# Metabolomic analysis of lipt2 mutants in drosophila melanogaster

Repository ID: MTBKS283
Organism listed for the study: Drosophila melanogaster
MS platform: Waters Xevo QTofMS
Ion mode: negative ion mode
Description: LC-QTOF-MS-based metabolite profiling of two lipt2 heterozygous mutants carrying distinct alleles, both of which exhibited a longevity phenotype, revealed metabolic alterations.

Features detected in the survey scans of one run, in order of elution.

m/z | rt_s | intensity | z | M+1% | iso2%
414.927 | 979 | 2.0e0 | - | - | -
60.017 | 980 | 7.1e0 | - | - | -
129.974 | 980 | 8.1e0 | - | - | -
116.925 | 980 | 4.1e0 | - | - | -
227.203 | 981 | 1.3e1 | - | - | -
75.010 | 981 | 4.1e0 | - | - | -
110.981 | 981 | 4.1e0 | - | - | -
115.040 | 981 | 4.0e0 | - | - | -
307.013 | 982 | 1.1e1 | - | - | -
329.270 | 983 | 1.5e1 | - | - | -
460.328 | 983 | 1.1e1 | - | - | -
305.020 | 983 | 8.1e0 | - | - | -
194.988 | 983 | 1.5e1 | - | - | -
96.966 | 983 | 4.1e0 | - | - | -
329.264 | 984 | 9.4e0 | - | - | -
82.947 | 984 | 5.1e0 | - | - | -
730.573 | 984 | 3.0e0 | - | - | -
291.008 | 985 | 1.1e1 | - | - | -
426.960 | 985 | 5.1e0 | - | - | -
365.279 | 985 | 8.1e0 | - | - | -
68.994 | 985 | 7.1e0 | - | - | -
144.924 | 985 | 2.0e0 | - | - | -
168.989 | 986 | 1.1e1 | - | - | -
132.941 | 986 | 8.7e0 | - | - | -
282.251 | 986 | 8.1e0 | - | - | -
84.987 | 986 | 7.1e0 | - | - | -
104.953 | 986 | 6.1e0 | - | - | -
351.259 | 987 | 1.4e1 | - | - | -
276.988 | 987 | 1.3e1 | - | - | -
142.980 | 987 | 8.9e0 | - | - | -
711.558 | 987 | 7.1e0 | - | - | -
292.998 | 987 | 5.1e0 | - | - | -
832.615 | 987 | 3.0e0 | - | - | -
548.949 | 987 | 3.0e0 | - | - | -
505.334 | 988 | 1.5e1 | - | - | -
277.220 | 988 | 1.2e1 | - | - | -
220.081 | 988 | 5.1e0 | - | - | -
327.257 | 988 | 2.0e0 | - | - | -
166.991 | 989 | 8.1e0 | - | - | -
111.026 | 989 | 5.1e0 | - | - | -
349.233 | 989 | 5.1e0 | - | - | -
87.043 | 989 | 4.1e0 | - | - | -
370.962 | 990 | 1.0e1 | - | - | -
460.336 | 990 | 1.0e1 | - | - | -
309.021 | 990 | 6.1e0 | - | - | -
200.858 | 991 | 1.0e1 | - | - | -
311.296 | 991 | 8.1e0 | - | - | -
83.014 | 991 | 3.0e0 | - | - | -
105.018 | 992 | 7.1e0 | - | - | -
135.044 | 992 | 5.9e0 | - | - | -
142.219 | 992 | 4.0e0 | - | - | -
97.008 | 993 | 3.0e0 | - | - | -
302.969 | 994 | 1.1e1 | - | - | -
113.992 | 994 | 9.1e0 | - | - | -
438.949 | 994 | 8.1e0 | - | - | -
267.158 | 994 | 4.1e0 | - | - | -
363.233 | 994 | 2.0e0 | - | - | -
146.024 | 994 | 4.1e0 | - | - | -
88.040 | 994 | 2.0e0 | - | - | -
227.206 | 995 | 1.2e1 | - | - | -
114.994 | 996 | 7.5e0 | - | - | -
451.345 | 996 | 5.1e0 | - | - | -
465.352 | 997 | 1.0e1 | - | - | -
277.223 | 997 | 8.1e0 | - | - | -
339.223 | 997 | 6.1e0 | - | - | -
90.027 | 997 | 3.0e0 | - | - | -
505.347 | 997 | 1.1e1 | - | - | -
403.256 | 997 | 6.1e0 | - | - | -
105.023 | 999 | 9.1e0 | - | - | -
104.953 | 999 | 8.1e0 | - | - | -
111.025 | 1001 | 6.9e0 | - | - | -
412.970 | 1002 | 1.3e1 | - | - | -
61.019 | 1002 | 8.3e0 | - | - | -
322.980 | 1003 | 1.5e1 | - | - | -
232.979 | 1006 | 1.4e1 | - | - | -
283.031 | 1006 | 1.0e1 | - | - | -
574.934 | 1006 | 3.0e0 | - | - | -
428.966 | 1007 | 1.1e1 | - | - | -
677.938 | 1007 | 5.0e0 | - | - | -
630.963 | 1008 | 1.1e1 | - | - | -
705.951 | 1008 | 4.1e0 | - | - | -
329.957 | 1009 | 3.0e0 | - | - | -
404.944 | 1010 | 1.4e1 | - | - | -
100.932 | 1010 | 6.1e0 | - | - | -
404.938 | 1011 | 1.5e1 | - | - | -
91.003 | 1011 | 5.1e0 | - | - | -
201.024 | 1013 | 1.0e1 | - | - | -
144.902 | 1013 | 9.1e0 | - | - | -
546.908 | 1013 | 7.6e0 | - | - | -
326.855 | 1014 | 6.1e0 | - | - | -
198.926 | 1015 | 1.3e1 | - | - | -
196.980 | 1016 | 1.0e1 | - | - | -
280.923 | 1016 | 5.1e0 | - | - | -
127.957 | 1016 | 4.1e0 | - | - | -
294.950 | 1016 | 6.1e0 | - | - | -
98.910 | 1019 | 3.0e0 | - | - | -
119.037 | 1020 | 1.3e1 | - | - | -
134.868 | 1020 | 1.2e1 | - | - | -
105.020 | 1021 | 2.0e0 | - | - | -
142.015 | 1022 | 7.8e0 | - | - | -
170.943 | 1023 | 1.0e1 | - | - | -
132.866 | 1025 | 6.1e0 | - | - | -
116.927 | 1026 | 6.1e0 | - | - | -
128.960 | 1027 | 1.2e1 | - | - | -
284.991 | 1031 | 8.1e0 | - | - | -
119.035 | 1032 | 1.1e1 | - | - | -
132.870 | 1032 | 5.1e0 | - | - | -
60.018 | 1034 | 3.0e0 | - | - | -
184.959 | 1036 | 1.2e1 | - | - | -
221.027 | 1036 | 9.5e0 | - | - | -
182.962 | 1038 | 1.1e1 | - | - | -
188.969 | 1040 | 1.4e1 | - | - | -
119.038 | 1040 | 1.3e1 | - | - | -
105.020 | 1040 | 2.0e0 | - | - | -
60.020 | 1041 | 2.0e0 | - | - | -
116.932 | 1042 | 1.5e1 | - | - | -
256.953 | 1043 | 3.0e0 | - | - | -
168.945 | 1043 | 3.0e0 | - | - | -
179.005 | 1044 | 6.9e0 | - | - | -
244.961 | 1046 | 1.2e1 | - | - | -
249.978 | 1046 | 8.1e0 | - | - | -
174.955 | 1047 | 7.1e0 | - | - | -
188.974 | 1048 | 1.3e1 | - | - | -
179.015 | 1048 | 9.1e0 | - | - | -
231.982 | 1050 | 1.4e1 | - | - | -
60.020 | 1050 | 2.0e0 | - | - | -
231.988 | 1053 | 7.1e0 | - | - | -
207.014 | 1053 | 5.1e0 | - | - | -
128.956 | 1053 | 6.1e0 | - | - | -
119.037 | 1055 | 1.2e1 | - | - | -
60.019 | 1062 | 4.6e0 | - | - | -
96.964 | 1065 | 3.0e0 | - | - | -
284.984 | 1067 | 5.1e0 | - | - | -
164.924 | 1067 | 3.0e0 | - | - | -
223.010 | 1067 | 2.0e0 | - | - | -
203.987 | 1067 | 2.0e0 | - | - | -
128.962 | 1069 | 6.1e0 | - | - | -
168.838 | 1070 | 1.4e1 | - | - | -
72.938 | 1070 | 3.0e0 | - | - | -
70.945 | 1071 | 8.1e0 | - | - | -
116.971 | 1071 | 4.3e0 | - | - | -
105.020 | 1072 | 3.0e0 | - | - | -
60.020 | 1073 | 4.0e0 | - | - | -
128.959 | 1074 | 6.1e0 | - | - | -
89.022 | 1075 | 4.1e0 | - | - | -
298.999 | 1076 | 4.1e0 | - | - | -
192.967 | 1077 | 4.1e0 | - | - | -
242.969 | 1078 | 9.1e0 | - | - | -
158.996 | 1078 | 6.1e0 | - | - | -
142.021 | 1080 | 9.1e0 | - | - | -
182.961 | 1081 | 3.0e0 | - | - | -
144.976 | 1081 | 4.1e0 | - | - | -
298.994 | 1082 | 8.7e0 | - | - | -
60.017 | 1083 | 7.1e0 | - | - | -
60.019 | 1088 | 5.1e0 | - | - | -
144.977 | 1090 | 3.9e0 | - | - | -
158.988 | 1090 | 6.1e0 | - | - | -
188.975 | 1091 | 1.0e1 | - | - | -
142.975 | 1095 | 1.3e1 | - | - | -
240.970 | 1095 | 1.4e1 | - | - | -
91.004 | 1096 | 6.1e0 | - | - | -
226.955 | 1096 | 3.0e0 | - | - | -
188.971 | 1098 | 1.4e1 | - | - | -
242.963 | 1098 | 1.1e1 | - | - | -
105.015 | 1100 | 3.0e0 | - | - | -
179.047 | 1100 | 2.0e0 | - | - | -
142.021 | 1102 | 9.1e0 | - | - | -
184.957 | 1106 | 3.0e0 | - | - | -
89.023 | 1108 | 2.0e0 | - | - | -
118.919 | 1109 | 1.4e1 | - | - | -
60.020 | 1111 | 6.1e0 | - | - | -
142.021 | 1111 | 1.0e1 | - | - | -
240.970 | 1114 | 1.4e1 | - | - | -
158.990 | 1114 | 4.1e0 | - | - | -
182.962 | 1115 | 5.1e0 | - | - | -
218.007 | 1116 | 8.6e0 | - | - | -
192.956 | 1118 | 4.1e0 | - | - | -
128.000 | 1119 | 3.7e0 | - | - | -
61.015 | 1123 | 3.0e0 | - | - | -
170.831 | 1123 | 3.0e0 | - | - | -
60.019 | 1124 | 7.7e0 | - | - | -
242.965 | 1125 | 9.1e0 | - | - | -
142.022 | 1125 | 1.1e1 | - | - | -
184.966 | 1128 | 5.3e0 | - | - | -
116.972 | 1129 | 4.1e0 | - | - | -
284.983 | 1130 | 3.0e0 | - | - | -
299.016 | 1131 | 4.1e0 | - | - | -
158.994 | 1135 | 6.1e0 | - | - | -
143.021 | 1139 | 4.1e0 | - | - | -
242.966 | 1139 | 1.1e1 | - | - | -
142.020 | 1143 | 1.2e1 | - | - | -
158.990 | 1143 | 6.3e0 | - | - | -
188.974 | 1144 | 1.4e1 | - | - | -
218.011 | 1144 | 6.7e0 | - | - | -
102.959 | 1144 | 2.0e0 | - | - | -
240.966 | 1146 | 1.4e1 | - | - | -
102.959 | 1149 | 2.0e0 | - | - | -
218.002 | 1151 | 6.1e0 | - | - | -
60.015 | 1152 | 4.1e0 | - | - | -
114.057 | 1154 | 4.1e0 | - | - | -
91.003 | 1154 | 3.0e0 | - | - | -
218.016 | 1158 | 1.2e1 | - | - | -
114.051 | 1160 | 2.0e0 | - | - | -
244.969 | 1162 | 8.6e0 | - | - | -
201.019 | 1163 | 5.1e0 | - | - | -
125.041 | 1166 | 2.0e0 | - | - | -
158.986 | 1170 | 5.1e0 | - | - | -
60.019 | 1170 | 7.1e0 | - | - | -
142.979 | 1171 | 1.5e1 | - | - | -
114.056 | 1172 | 4.1e0 | - | - | -
128.959 | 1176 | 8.1e0 | - | - | -
201.028 | 1176 | 4.1e0 | - | - | -
240.976 | 1180 | 1.6e1 | - | - | -
188.981 | 1183 | 7.1e0 | - | - | -
119.940 | 1183 | 2.0e0 | - | - | -
201.020 | 1187 | 5.1e0 | - | - | -
102.958 | 1188 | 4.1e0 | - | - | -
158.992 | 1190 | 4.1e0 | - | - | -
142.977 | 1191 | 1.6e1 | - | - | -
244.974 | 1193 | 6.1e0 | - | - | -
201.026 | 1193 | 3.0e0 | - | - | -
121.032 | 1194 | 2.0e0 | - | - | -
172.832 | 1195 | 3.0e0 | - | - | -
